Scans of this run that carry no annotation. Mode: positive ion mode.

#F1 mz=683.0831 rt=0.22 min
strong (>30%): 622.0264 410.9216
medium (5-30%): 430.9280 448.9409 623.0383 332.9604 526.8960 183.9660 296.9455 446.9436 198.9400 525.9107 680.0457 413.9296

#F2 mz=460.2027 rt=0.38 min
strong (>30%): 268.9466 118.0874
medium (5-30%): 112.0514 119.0934 270.9424 269.9524 133.0331 188.9352 116.0721 129.1015 250.9342 164.9345 162.9613 137.0633

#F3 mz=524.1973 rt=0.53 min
strong (>30%): 165.0542 182.0817 136.0753
medium (5-30%): 123.0436 166.0572 119.0498 183.0848 147.0446 137.0780
weak (<5%): 152.0578 136.1028 148.0440 184.0749 179.0494

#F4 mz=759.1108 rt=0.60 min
strong (>30%): 622.0271 121.0645
medium (5-30%): 138.0902 623.0292 540.0078
weak (<5%): 624.0345 621.7173 136.0602 122.0662 622.1718 455.9935 103.0552 121.0294

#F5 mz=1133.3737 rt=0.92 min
strong (>30%): 284.0988 152.0567
medium (5-30%): 567.1881 285.1014 153.0578
weak (<5%): 568.1913 286.1023

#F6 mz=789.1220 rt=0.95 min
strong (>30%): 622.0259 151.0753
medium (5-30%): 168.1018 623.0292 152.0571 152.0785 540.0024
weak (<5%): 169.1060 408.2389 624.0416

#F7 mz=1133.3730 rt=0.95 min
strong (>30%): 284.0982 152.0562
medium (5-30%): 285.0990 153.0582 567.1943 322.0510 336.0418
weak (<5%): 860.2611 306.0825 781.2694 568.1871 364.0483 524.0579 780.0472

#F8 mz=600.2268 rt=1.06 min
strong (>30%): 166.0862 120.0807
medium (5-30%): 121.0845 167.0903 149.0637 374.1172 133.1161
weak (<5%): 150.0620 98.9767 103.0581 167.0351 169.0988 221.0800 60.0542

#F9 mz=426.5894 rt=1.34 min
strong (>30%): 110.0703 129.1004
medium (5-30%): 111.0727 85.0885 155.0929 201.0133 424.2054 95.0599 129.0538 98.9778 177.0556 283.1336 194.9951 300.1193

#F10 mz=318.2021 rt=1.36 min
strong (>30%): 110.0712 139.0383
medium (5-30%): 86.0956 129.1004 155.0894 185.1676 121.0306 197.1326 166.0622 181.0615 120.0499 95.0508 165.1251 130.0519

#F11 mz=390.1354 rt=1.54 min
strong (>30%): 163.0393
medium (5-30%): 164.0422 145.0303
weak (<5%): 193.0757 139.0382 110.0731 165.0547 135.0435 149.0274 181.0493 168.8145 45.9605 93.0314 115.0844

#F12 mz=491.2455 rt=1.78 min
strong (>30%): 163.0391 138.0535
medium (5-30%): 157.0588 84.0480 126.0531 101.0726 116.0732 186.0767 144.0652 164.0436 225.1203 145.0269 102.0573 129.0639

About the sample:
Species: Solanum tuberosum
Instrument: maXis Impact
Preparation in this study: Potato samples processed by six cooking methods, extracted, 5 ul injected on C18 reversed-phase UHPLC, Bruker maXis Impact, positive-mode LC-MS/MS.
Method: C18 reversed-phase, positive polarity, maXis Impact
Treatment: Baked
Flesh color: Purple
Strain: All Blue
Material: potato tuber
Study: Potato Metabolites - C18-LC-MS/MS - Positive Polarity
